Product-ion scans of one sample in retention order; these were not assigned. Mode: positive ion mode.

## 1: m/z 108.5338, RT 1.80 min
ProductMz: 89.501,90.522,90.946,98.509,98.745,100.122
int: 45.8,14.7,33.3,100.0,19.4,34.9

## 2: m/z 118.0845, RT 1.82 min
ProductMz: 78.020,80.536,99.045,103.494,111.207,118.086
int: 44.0,11.4,20.0,26.9,5.7,100.0

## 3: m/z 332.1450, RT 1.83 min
ProductMz: 110.071,149.062,150.060,154.042,167.029,168.066,187.104,201.071,228.129,243.132,250.940,268.161,303.187,304.191,313.093,313.850,327.692,329.970
int: 28.2,100.0,30.1,40.4,20.5,31.4,26.9,21.8,27.6,30.1,23.7,43.6,21.2,4.5,22.4,5.1,3.8,38.5

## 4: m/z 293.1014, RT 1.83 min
ProductMz: 132.067,160.059,185.083,186.066,187.106,195.959,214.911,239.916,247.072,291.155,291.196
int: 44.2,100.0,35.0,16.7,46.7,26.7,16.7,31.7,61.7,35.0,29.2

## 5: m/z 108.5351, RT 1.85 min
ProductMz: 86.006,90.943,96.008,97.515,98.511,98.755,99.445
int: 69.5,47.5,55.9,66.9,100.0,29.6,23.7

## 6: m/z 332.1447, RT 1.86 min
ProductMz: 102.053,105.034,107.851,111.066,133.065,134.080,149.057,150.057,183.050,187.030,195.012,200.178,203.106,204.138,209.039,218.910,219.947,270.939,272.073,286.175,306.996,316.133
int: 28.8,27.7,35.3,27.7,16.8,37.5,100.0,26.6,26.6,41.3,25.0,26.6,27.2,25.0,22.3,25.0,30.4,19.0,29.9,33.2,20.7,24.5

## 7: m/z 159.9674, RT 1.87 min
ProductMz: 96.090,110.013,113.961,114.961,139.033,141.087,141.959,143.992,159.967
int: 34.9,35.6,100.0,22.8,41.6,23.5,46.3,40.9,30.9

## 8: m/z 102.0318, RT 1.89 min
ProductMz: 79.014,84.957,88.021,91.024,97.024
int: 58.2,31.8,54.2,35.7,100.0

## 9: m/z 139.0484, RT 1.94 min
ProductMz: 79.031,84.958,89.064,98.070,102.969,115.967,116.962,120.978,121.037,129.823
int: 41.7,59.0,54.5,42.3,100.0,10.9,32.7,17.3,45.5,27.6

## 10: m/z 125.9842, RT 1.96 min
ProductMz: 78.994,79.053,88.932
int: 100.0,81.5,96.3

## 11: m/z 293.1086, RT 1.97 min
ProductMz: 90.063,91.048,95.046,101.057,105.049,115.076,119.042,120.085,130.047,137.164,160.063,166.086,182.080,185.126,244.967,247.102,249.129,250.933,251.138,270.978,291.126,291.229
int: 100.0,88.4,85.5,75.4,84.1,79.7,71.0,100.0,85.5,79.7,95.7,72.5,82.6,82.6,76.8,73.9,71.0,84.1,85.5,73.9,95.7,71.0

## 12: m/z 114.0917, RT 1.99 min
ProductMz: 96.074,97.067,114.088
int: 35.6,32.2,100.0

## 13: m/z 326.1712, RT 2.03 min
ProductMz: 95.048,112.086,119.046,133.076,138.099,147.068,151.038,151.080,163.001,206.225,211.000,214.121,218.157,230.042,234.055,240.152,280.171,281.107,294.069,308.166,314.089,326.167
int: 39.3,47.3,49.1,56.2,48.2,66.1,40.2,45.5,51.8,46.4,62.5,44.7,39.3,41.1,46.4,64.3,57.1,65.2,42.0,42.8,49.1,100.0

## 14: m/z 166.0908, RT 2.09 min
ProductMz: 84.958,85.065,102.967,109.062,130.968,143.996,148.984,149.020,149.085,149.971,154.968,166.092
int: 46.5,39.4,26.8,44.9,35.4,46.5,33.9,100.0,50.4,36.2,44.1,41.7

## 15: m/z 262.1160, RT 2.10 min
ProductMz: 110.071,115.091,129.100,131.066,132.083,133.065,145.072,146.060,167.993,169.018,186.091,188.069,201.102,205.116,213.114,216.110,216.973,226.125,229.115,236.134,243.240,244.146
int: 38.6,40.2,51.2,44.9,39.4,27.6,44.1,55.1,40.2,44.1,36.2,100.0,39.4,34.6,57.5,38.6,44.1,38.6,44.1,39.4,31.5,29.9

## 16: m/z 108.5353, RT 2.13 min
ProductMz: 87.140,89.505,96.006,98.512
int: 25.0,61.7,57.0,100.0

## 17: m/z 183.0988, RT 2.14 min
ProductMz: 96.049,97.063,98.970,99.043,99.955,109.106,113.964,123.045,123.078,137.092,137.117,139.986,141.956,141.978,142.977,147.059,151.037,155.102,159.971,165.091,177.978,183.095
int: 30.8,29.9,23.2,24.2,28.0,42.2,46.0,32.2,28.0,34.6,23.2,33.6,72.0,33.6,21.8,30.3,32.2,28.0,34.1,55.0,27.0,100.0

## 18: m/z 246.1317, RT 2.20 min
ProductMz: 86.017,86.102,99.080,132.029,133.032,170.087,195.067,200.123,211.055,211.168,213.137,229.097,230.109,237.921,238.087,246.133
int: 16.0,33.2,19.3,100.0,22.3,18.5,15.1,19.8,19.8,20.2,21.9,28.6,21.0,10.5,21.0,61.8

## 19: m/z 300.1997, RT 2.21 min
ProductMz: 89.059,89.073,95.077,132.854,133.084,134.092,137.057,165.053,177.112,181.169,189.023,195.136,196.029,208.085,235.063,239.150,277.009,279.068,282.178,283.175,283.245,284.178
int: 15.2,8.6,8.2,9.9,39.0,8.2,21.9,9.6,24.6,11.8,8.0,13.2,8.3,11.2,8.2,7.9,10.8,8.8,10.2,100.0,8.2,27.5

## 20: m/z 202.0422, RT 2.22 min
ProductMz: 93.066,114.974,115.976,123.080,125.057,129.095,133.843,139.081,140.108,149.088,156.039,156.139,158.065,159.071,160.128,175.030,175.072,176.034,177.951,184.975,191.879,202.042
int: 3.3,1.9,3.1,1.0,3.3,2.9,1.5,3.3,3.1,2.4,3.1,2.8,2.4,2.0,2.1,10.8,3.1,2.3,3.3,3.2,3.5,100.0

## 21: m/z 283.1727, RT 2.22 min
ProductMz: 89.054,133.085,138.045,150.983,170.061,176.107,177.110,182.107,195.117,198.060,198.794,199.186,221.130,239.155,247.115,250.077,264.082,264.104,265.155,267.156,268.142,269.109
int: 79.5,68.2,63.6,50.0,69.3,56.8,100.0,54.5,61.3,60.2,51.1,58.0,64.8,52.3,50.0,52.3,67.1,75.0,59.1,59.1,60.2,69.3

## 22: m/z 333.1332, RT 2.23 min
ProductMz: 105.033,129.102,130.061,137.058,149.060,150.063,151.090,164.079,167.070,169.080,177.048,208.085,217.087,225.094,263.197,269.067,275.018,286.082,304.125,315.031,315.115,316.210
int: 30.1,30.6,30.1,100.0,82.8,34.4,30.1,30.1,41.9,41.9,24.7,26.9,25.8,26.9,24.2,37.6,31.7,64.0,27.4,32.8,25.3,25.8

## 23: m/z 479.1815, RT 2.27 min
ProductMz: 132.115,141.101,147.052,153.054,167.066,170.054,175.125,183.066,185.083,189.130,194.052,195.066,209.090,219.075,227.086,239.113,252.100,281.094,281.135,343.110,425.669,431.232
int: 35.1,31.6,38.0,36.8,33.3,33.3,32.7,38.6,100.0,32.7,36.3,58.5,35.7,32.7,38.0,31.6,50.9,47.4,36.3,33.3,45.0,32.7

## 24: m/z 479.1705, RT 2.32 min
ProductMz: 85.030,97.067,115.040,123.040,133.048,151.039,182.069,185.076,185.129,194.056,199.055,209.080,227.094,228.970,235.102,281.103,282.100,303.131,311.105,317.125,318.218,460.186
int: 53.2,51.4,55.9,53.2,61.3,49.6,66.7,100.0,53.2,63.1,57.7,60.4,76.6,48.7,84.7,91.0,54.1,53.2,91.0,77.5,49.6,69.4

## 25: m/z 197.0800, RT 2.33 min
ProductMz: 86.118,95.083,136.067,150.983,151.034,151.063,152.045,153.113,156.079,163.070,179.067,180.106,197.078
int: 31.7,40.7,40.1,18.0,100.0,23.4,36.5,22.2,12.0,26.3,27.5,34.7,52.1

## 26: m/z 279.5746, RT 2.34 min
ProductMz: 98.966,121.103,143.110,147.080,149.064,156.067,167.075,179.133,184.073,189.135,192.080,217.084,233.136,236.840,253.003,259.066,259.088,262.127,263.102,264.098,268.066,271.168
int: 47.2,57.6,40.8,62.4,48.8,40.8,40.8,40.8,58.4,40.0,47.2,55.2,48.0,56.8,37.6,38.4,40.8,40.0,52.8,48.0,100.0,50.4

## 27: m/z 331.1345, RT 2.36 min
ProductMz: 90.055,96.039,107.047,113.976,120.020,120.077,137.056,139.044,149.062,157.094,163.060,167.069,252.132,268.064,271.098,279.248,295.202,303.126,314.104,315.111,315.140,331.138
int: 11.6,12.0,11.2,11.2,12.8,13.8,11.8,12.6,19.6,12.2,11.2,16.4,11.2,13.0,11.4,12.2,12.4,11.2,11.0,11.6,15.2,100.0

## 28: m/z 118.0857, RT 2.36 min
ProductMz: 116.967,117.958,118.016,118.085,118.148
int: 14.7,12.3,20.4,100.0,5.7

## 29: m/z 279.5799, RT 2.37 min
ProductMz: 109.098,119.099,123.113,136.076,144.061,154.094,155.095,166.074,172.126,181.017,181.040,185.077,198.032,201.012,211.055,225.142,251.034,259.061,261.137,263.099,268.067,277.069
int: 47.0,35.1,36.9,39.3,35.1,46.4,35.1,33.3,45.8,32.2,40.5,49.4,32.2,43.5,39.9,42.8,33.9,100.0,43.5,46.4,34.5,69.6

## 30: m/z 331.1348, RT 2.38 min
ProductMz: 117.913,126.055,135.125,137.059,137.076,149.058,151.005,159.096,187.104,188.067,188.097,191.064,203.100,209.038,219.125,241.075,249.123,269.155,299.152,302.104,327.955,331.134
int: 12.0,13.6,16.0,12.3,11.6,39.6,14.0,12.5,12.5,21.4,13.6,13.8,14.0,12.3,11.6,11.6,14.0,11.4,14.0,12.7,16.0,100.0

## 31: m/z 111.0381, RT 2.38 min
ProductMz: 88.025,91.029,96.011,99.017
int: 80.7,28.9,95.2,100.0

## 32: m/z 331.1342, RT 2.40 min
ProductMz: 114.091,141.063,143.048,149.059,159.114,173.115,176.097,193.084,199.071,207.111,208.223,219.125,241.071,252.018,257.032,258.132,267.055,293.125,313.262,314.170,329.187,331.132
int: 7.7,7.1,7.0,20.8,6.3,8.2,8.1,6.7,6.5,7.5,6.7,6.2,7.1,8.1,8.7,8.1,7.1,7.4,7.1,6.6,6.5,100.0

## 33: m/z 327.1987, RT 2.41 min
ProductMz: 86.094,109.099,111.043,120.083,129.058,132.098,133.085,136.077,173.082,185.086,203.092,212.003,217.107,218.106,219.186,247.128,248.110,256.831,291.143,292.149,325.152,327.194
int: 29.3,24.4,42.3,23.6,23.2,25.2,24.4,26.4,69.1,24.0,62.6,22.8,84.6,40.2,24.0,21.9,28.9,22.8,100.0,28.9,22.8,54.5

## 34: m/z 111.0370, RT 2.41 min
ProductMz: 79.015,88.019,89.060,97.028,99.013,111.037
int: 77.1,100.0,20.3,86.5,82.4,82.4

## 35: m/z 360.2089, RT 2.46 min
ProductMz: 123.080,124.068,125.097,129.059,130.100,137.057,147.045,163.068,163.101,169.127,185.105,189.113,206.063,207.143,210.135,227.101,229.116,256.061,276.157,331.077,342.195,343.139
int: 33.5,33.5,31.0,38.0,52.5,43.0,40.5,100.0,35.4,31.6,36.7,33.5,32.3,41.1,44.3,44.9,35.4,31.0,38.6,31.6,35.4,32.9

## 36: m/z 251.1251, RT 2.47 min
ProductMz: 95.048,109.102,124.116,125.890,169.119,171.069,179.075,193.134,196.093,209.151,217.114,227.982,229.989,233.120,235.149
int: 100.0,67.2,84.5,69.0,96.5,67.2,58.6,27.6,81.0,91.4,79.3,41.4,77.6,67.2,67.2

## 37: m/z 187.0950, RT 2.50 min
ProductMz: 81.072,95.082,122.958,123.078,141.093,145.949,149.929,151.073,152.032,153.054,169.083,170.092,183.968
int: 54.1,78.4,47.8,100.0,62.2,35.1,38.7,50.4,49.6,42.3,74.8,33.3,35.1

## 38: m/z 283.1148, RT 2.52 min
ProductMz: 81.064,95.085,99.041,143.034,159.104,165.005,174.221,180.995,193.233,205.994,207.157,211.041,218.837,221.974,237.220,241.010,259.806,262.134,277.053,281.124,281.188,283.112
int: 16.7,12.6,15.4,6.9,20.1,14.8,9.1,15.1,1.9,18.6,26.7,10.7,29.2,5.7,14.1,12.3,17.9,12.6,16.4,12.0,23.9,100.0

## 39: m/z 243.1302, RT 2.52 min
ProductMz: 111.079,132.104,145.098,149.096,149.976,153.113,161.086,167.103,182.988,187.090,189.122,197.132,197.901,201.082,207.143,208.065,209.119,223.095,225.127,225.196,227.124,243.133
int: 25.1,38.5,25.7,27.4,28.5,22.9,35.2,35.2,25.1,29.1,29.1,26.2,28.5,33.0,100.0,39.1,34.6,29.6,23.5,24.0,27.4,26.2

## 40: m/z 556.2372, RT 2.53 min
ProductMz: 157.062,167.067,175.075,180.079,188.073,207.100,219.091,227.055,242.989,249.029,258.062,283.151,286.099,295.117,301.099,347.138,348.147,433.157,454.956,496.497,506.183,554.585
int: 44.3,53.6,42.8,36.4,39.3,40.7,37.9,37.1,45.0,40.0,40.7,44.3,45.7,45.0,40.0,100.0,58.6,51.4,38.6,37.1,57.1,50.0

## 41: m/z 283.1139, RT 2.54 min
ProductMz: 102.947,116.070,167.106,168.104,200.111,207.108,210.057,218.187,220.132,223.133,243.144,247.028,251.075,252.090,259.015,260.146,263.091,265.131,275.031,278.086,281.142,283.115
int: 8.7,12.2,9.5,9.5,10.4,11.6,8.9,9.6,11.3,9.1,9.1,11.5,12.5,12.2,8.5,12.7,11.8,14.9,13.3,10.2,9.5,100.0

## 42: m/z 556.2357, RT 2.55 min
ProductMz: 108.045,153.069,163.080,165.087,203.083,205.042,212.122,235.073,247.084,249.091,283.108,283.144,297.152,315.175,329.128,347.153,353.109,394.199,535.939,539.239,543.221,548.907
int: 29.9,32.7,43.6,28.0,26.1,31.8,38.9,27.0,32.2,27.0,44.1,29.4,25.6,24.6,25.1,100.0,28.4,28.0,27.5,31.8,24.6,27.0

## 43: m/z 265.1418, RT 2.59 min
ProductMz: 111.042,121.027,125.133,133.086,145.067,172.129,176.079,187.118,189.094,191.062,191.103,213.104,213.121,214.102,221.161,230.137,230.925,231.125,246.142,249.114,257.154,265.139
int: 36.7,32.2,23.5,29.6,34.7,29.6,34.7,49.0,29.1,24.0,24.5,25.0,26.5,30.1,26.5,23.5,33.2,41.8,29.6,23.5,35.2,100.0

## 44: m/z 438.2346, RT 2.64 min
ProductMz: 89.058,92.060,127.041,165.051,171.092,175.014,182.053,263.055,280.169,281.148,306.164,317.067,329.357,331.113,352.202,359.707,365.191,403.705,419.209,436.220,436.362,438.238
int: 47.8,45.1,49.6,44.1,56.8,53.2,45.1,62.2,60.4,46.9,56.8,56.8,60.4,48.6,42.4,47.8,43.3,46.9,57.7,43.3,54.1,100.0

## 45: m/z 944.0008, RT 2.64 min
ProductMz: 271.096,297.063,328.095,332.046,346.165,403.126,413.202,417.091,482.097,483.173,484.181,484.212,511.209,532.039,600.190,719.105,772.275,818.092,821.103,875.246,876.882,942.401
int: 60.8,49.5,52.3,53.3,60.8,59.8,61.7,52.3,58.0,100.0,51.4,51.4,53.3,56.1,55.1,55.1,63.6,50.5,58.9,58.0,52.3,62.6

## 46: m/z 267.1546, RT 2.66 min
ProductMz: 83.085,109.923,113.093,121.070,123.076,169.119,169.971,195.023,196.026,202.042,202.079,205.017,213.073,231.121,232.133,238.913,249.114
int: 100.0,44.3,51.1,58.0,52.3,55.7,28.4,71.6,37.5,15.9,32.9,42.0,48.9,40.9,70.4,71.6,39.8

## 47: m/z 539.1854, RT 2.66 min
ProductMz: 137.057,167.073,171.152,181.046,183.120,195.092,207.097,212.111,227.104,246.070,272.089,281.133,283.152,341.418,389.219,434.152,442.488,452.239,522.240,535.798,536.253,539.190
int: 34.9,29.6,29.1,27.5,26.5,29.6,29.6,34.9,28.1,30.2,26.5,38.1,31.2,31.2,34.9,25.9,26.5,29.6,34.9,33.3,29.6,100.0

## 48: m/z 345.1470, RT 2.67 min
ProductMz: 133.095,145.046,171.123,173.048,176.113,181.043,199.179,206.120,222.182,227.179,241.134,245.179,259.121,265.159,269.087,283.155,297.081,297.129,310.164,314.083,329.169,343.243
int: 83.0,76.9,61.0,61.0,70.7,68.3,84.2,68.3,59.8,70.7,93.9,75.7,100.0,80.5,64.7,61.0,62.2,64.7,74.4,85.4,98.8,98.8

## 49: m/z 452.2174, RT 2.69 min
ProductMz: 134.046,144.121,152.860,194.061,196.143,204.107,209.131,215.124,239.085,250.078,320.005,327.077,355.156,389.199,406.204,407.183,407.232,416.219,429.105,431.236,434.205,452.218
int: 19.3,24.4,23.2,17.4,20.9,17.7,21.9,19.6,17.4,19.9,19.0,19.9,22.5,20.3,17.4,19.0,30.5,21.9,19.3,22.2,17.4,100.0

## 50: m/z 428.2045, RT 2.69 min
ProductMz: 104.104,120.077,133.090,184.070,189.100,198.150,199.089,200.108,201.110,211.090,226.100,227.104,233.004,245.198,254.102,256.071,260.133,293.051,315.218,318.066,337.050,428.200
int: 100.0,53.0,46.1,91.3,33.9,47.8,63.5,48.7,47.8,56.5,49.6,39.1,41.7,46.9,52.2,41.7,66.1,43.5,45.2,38.3,49.6,59.1

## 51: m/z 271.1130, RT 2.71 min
ProductMz: 84.079,135.116,151.076,157.079,165.079,167.121,168.053,183.079,185.950,189.091,196.140,209.110,209.942,229.022,231.126,235.206,243.017,247.020,249.079,268.881,269.067,271.114
int: 11.3,11.6,14.2,11.9,15.6,13.0,12.5,12.5,1.7,8.7,13.6,10.7,5.2,10.1,15.1,4.3,6.1,16.8,14.8,10.7,15.4,100.0

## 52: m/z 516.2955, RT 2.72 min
ProductMz: 99.039,100.057,131.047,155.073,167.085,171.110,173.068,175.093,176.126,210.885,271.110,272.039,275.107,343.128,419.225,463.245,473.263,497.191,499.258,513.333,514.775,516.293
int: 42.8,31.8,33.8,37.7,33.1,52.6,33.1,38.3,37.0,40.3,100.0,40.9,37.7,48.0,39.0,36.4,41.6,37.7,48.0,33.1,35.7,36.4

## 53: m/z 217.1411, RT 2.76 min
ProductMz: 101.060,113.106,129.066,136.072,153.091,155.068,156.950,171.035,174.069,175.081,181.962,182.075,183.104,191.109,199.061,199.097,201.082,217.140
int: 11.2,55.2,41.4,45.7,31.0,50.9,44.0,50.0,57.8,52.6,47.4,35.3,34.5,40.5,44.0,49.1,41.4,100.0

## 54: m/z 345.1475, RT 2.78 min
ProductMz: 86.097,120.088,145.087,166.116,176.058,181.049,211.082,212.082,213.158,245.086,245.181,253.093,259.076,263.109,266.086,267.099,273.090,284.019,302.039,305.077,310.101,345.144
int: 54.9,52.2,51.3,51.3,50.4,100.0,57.5,83.2,58.4,77.0,71.7,53.1,67.2,89.4,75.2,52.2,51.3,54.0,52.2,57.5,51.3,77.9

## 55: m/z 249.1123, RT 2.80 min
ProductMz: 87.918,95.089,123.115,135.111,149.086,155.073,157.052,159.080,169.075,171.087,173.056,181.060,189.075,197.005,203.063,204.075,207.069,215.077,222.084,231.133,233.089,249.109
int: 14.4,14.7,14.4,15.5,14.7,16.2,20.5,39.2,18.0,14.7,19.4,24.5,18.0,17.6,15.1,30.9,19.8,21.6,16.9,19.1,21.2,100.0

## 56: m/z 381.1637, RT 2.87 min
ProductMz: 121.043,131.041,139.049,142.123,145.046,173.069,177.067,195.023,200.173,225.065,259.092,261.166,309.152,319.164,333.163,343.088,346.160,347.172,362.203,363.152,364.128,381.164
int: 19.5,17.9,16.9,16.6,17.6,18.5,16.6,16.3,16.9,17.6,16.3,17.6,16.3,19.8,18.2,17.9,16.6,16.3,18.2,32.6,19.8,100.0

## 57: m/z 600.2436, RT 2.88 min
ProductMz: 103.936,163.070,206.063,231.102,249.107,250.117,250.169,261.099,267.115,267.153,338.040,367.135,368.198,378.040,384.012,397.124,405.193,417.166,436.154,480.989,481.665,563.233
int: 89.2,61.3,83.9,58.0,100.0,79.6,68.8,61.3,57.0,62.3,60.2,72.0,71.0,71.0,58.0,58.0,74.2,55.9,71.0,57.0,60.2,57.0

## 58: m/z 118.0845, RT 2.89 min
ProductMz: 98.950,101.024,118.086
int: 12.5,19.3,100.0

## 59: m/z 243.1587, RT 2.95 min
ProductMz: 121.098,125.095,133.095,143.099,154.072,163.111,183.104,189.130,207.107,207.143,218.807,219.028,225.149,226.150,226.212,227.128,228.811,232.098,233.144,243.158
int: 30.6,100.0,52.4,32.3,21.0,37.1,14.5,32.3,34.7,16.9,21.0,50.8,43.6,75.8,38.7,43.6,29.0,52.4,37.9,17.7

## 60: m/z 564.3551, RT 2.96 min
ProductMz: 86.106,117.083,131.066,168.081,181.060,195.106,219.134,237.119,262.102,283.168,287.106,300.045,335.664,337.096,406.201,506.787,547.340,548.334,557.042,561.140,562.150,564.358
int: 43.3,34.5,33.3,32.7,46.2,32.2,44.4,35.1,35.1,34.5,42.1,40.9,35.7,43.8,35.7,35.7,59.7,36.3,42.1,33.9,53.2,100.0

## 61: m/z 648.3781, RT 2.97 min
ProductMz: 85.026,87.047,89.063,111.041,131.066,133.083,140.071,155.068,179.083,201.113,203.063,237.104,271.119,353.180,387.189,451.275,467.139,483.119,631.347,632.358,644.995,648.372
int: 32.9,43.7,39.5,46.1,38.3,68.8,38.9,38.3,44.3,33.5,34.7,38.9,32.9,33.5,39.5,33.5,34.1,48.5,61.7,41.9,35.9,100.0

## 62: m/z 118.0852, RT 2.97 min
ProductMz: 79.870,118.085
int: 20.2,100.0

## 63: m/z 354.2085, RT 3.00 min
ProductMz: 93.074,99.041,120.083,121.039,125.104,126.837,171.098,183.025,227.125,237.832,243.138,245.131,255.155,262.134,283.054,295.185,308.118,310.016,319.172,320.114,334.263,335.212
int: 22.9,20.7,21.4,19.9,21.1,27.4,24.8,20.7,32.0,27.4,20.3,44.4,22.9,20.3,20.7,21.4,20.7,23.7,100.0,27.1,22.2,23.3

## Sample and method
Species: Homo sapiens
Acquired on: maXis
Study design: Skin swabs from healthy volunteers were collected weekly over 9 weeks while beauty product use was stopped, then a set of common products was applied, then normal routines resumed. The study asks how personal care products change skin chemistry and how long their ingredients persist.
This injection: material: skin swab, Face; treatment: personal products resumed; method: C18 positive ESI, maXis Q-TOF; clinical group: healthy; time: week 9
Project: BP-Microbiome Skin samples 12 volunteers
